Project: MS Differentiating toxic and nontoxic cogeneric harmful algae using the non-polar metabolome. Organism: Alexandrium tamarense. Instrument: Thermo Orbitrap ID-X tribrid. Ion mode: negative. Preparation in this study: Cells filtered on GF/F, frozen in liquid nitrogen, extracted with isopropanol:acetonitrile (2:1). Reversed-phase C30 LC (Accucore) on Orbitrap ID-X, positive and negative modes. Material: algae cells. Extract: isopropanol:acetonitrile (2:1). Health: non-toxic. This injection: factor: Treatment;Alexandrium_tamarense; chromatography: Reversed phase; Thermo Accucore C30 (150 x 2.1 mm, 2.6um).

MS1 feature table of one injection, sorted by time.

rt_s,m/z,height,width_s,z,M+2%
291,821.546,1.3e5,6,1,-
291,525.492,1.3e5,4,-,-
291,750.498,1.1e5,6,1,-
291,248.961,3.2e5,8,-,-
291,637.461,2.3e5,4,1,-
291,950.673,1.2e5,4,1,-
291,501.036,8.5e4,45,-,-
292,194.989,7.7e4,14,-,-
292,308.998,1.3e5,32,-,-
293,835.594,3.5e5,6,1,18
293,212.911,2.3e5,11,-,-
293,351.008,8.7e4,6,-,-
294,487.020,1.3e5,71,-,-
294,469.030,1.2e5,47,-,-
294,593.082,9.5e4,12,-,-
294,335.013,8.9e4,15,-,-
294,408.991,8.5e4,32,-,-
294,403.001,8.2e4,29,-,-
294,415.021,8.0e4,26,-,-
294,899.514,7.8e4,4,1,-
294,180.989,8.5e4,41,-,-
295,775.507,1.0e5,5,1,-
295,405.017,1.4e5,32,-,-
295,200.859,1.3e5,13,-,-
295,830.556,1.3e5,4,-,-
295,989.469,9.1e4,4,1,-
295,587.013,7.8e4,32,-,-
296,967.508,2.1e5,4,1,-
296,355.019,1.6e5,29,-,-
296,988.537,9.8e4,6,-,-
296,244.986,8.4e4,52,-,-
296,159.975,3.6e5,5,-,-
296,692.508,3.5e5,4,1,-
296,614.492,3.4e5,4,1,32
296,738.498,2.1e5,5,1,-
296,606.510,1.7e5,4,1,-
296,750.529,1.5e5,4,1,-
296,995.539,1.4e5,3,1,-
296,844.532,1.0e5,5,1,-
296,1107.703,1.0e5,5,1,-
297,721.468,2.1e5,4,1,-
297,1069.663,1.0e5,4,1,-
297,194.989,9.8e4,19,-,-
297,933.539,8.8e4,4,1,-
297,652.484,2.2e5,4,-,-
297,156.981,1.5e5,6,-,-
297,987.534,1.3e5,7,-,-
297,960.678,1.1e5,4,1,-
297,483.009,1.0e5,46,-,-
297,578.515,1.0e5,3,-,-
297,816.576,9.1e4,6,-,-
298,939.539,1.9e5,6,1,-
298,583.038,1.0e5,44,-,-
298,981.524,9.1e4,4,1,-
298,565.011,8.4e4,53,-,-
299,983.539,1.8e5,4,1,23
299,1285.763,1.3e5,4,1,-
299,860.519,1.1e5,6,1,-
299,440.998,9.6e4,44,-,-
299,957.524,2.0e5,4,1,24
299,1006.523,1.6e5,6,1,-
299,1606.130,1.5e5,4,1,43
299,226.995,9.9e4,21,-,-
299,699.476,8.9e4,4,-,-
299,467.014,8.4e4,24,-,-
300,938.536,3.4e5,6,-,-
300,1011.571,1.9e5,5,1,-
300,650.536,8.6e4,6,-,-
300,351.008,8.3e4,10,-,-
300,1628.110,8.1e4,4,1,-
300,580.494,1.8e5,4,1,-
300,690.463,1.3e5,4,1,68
300,387.026,1.2e5,48,-,-
300,401.005,1.0e5,18,-,-
301,700.492,2.6e5,5,1,35
301,768.480,2.6e5,5,1,-
301,437.023,1.4e5,47,-,-
301,814.470,1.0e5,5,1,-
301,353.004,9.1e4,31,-,-
301,823.482,8.2e4,5,1,-
302,999.534,2.8e5,8,1,27
302,753.512,1.9e5,5,1,-
302,218.989,1.0e5,24,-,-
302,305.023,9.6e4,16,-,-
302,339.008,8.7e4,6,-,-
302,533.043,7.8e4,44,-,-
302,369.035,8.4e4,47,-,-
303,727.496,1.2e5,7,1,-
303,341.145,9.1e4,21,-,-
304,814.561,1.3e5,4,1,-
304,617.482,1.1e5,4,-,-
304,643.039,8.0e4,46,-,-
304,733.029,7.8e4,7,-,-
305,1069.663,1.7e5,6,1,24
305,358.994,1.4e5,47,-,-
305,1053.660,9.6e4,13,-,-
305,273.017,9.2e4,35,-,-
305,497.025,8.2e4,43,-,-
305,771.484,3.5e5,6,1,-
305,677.584,2.1e5,6,1,-
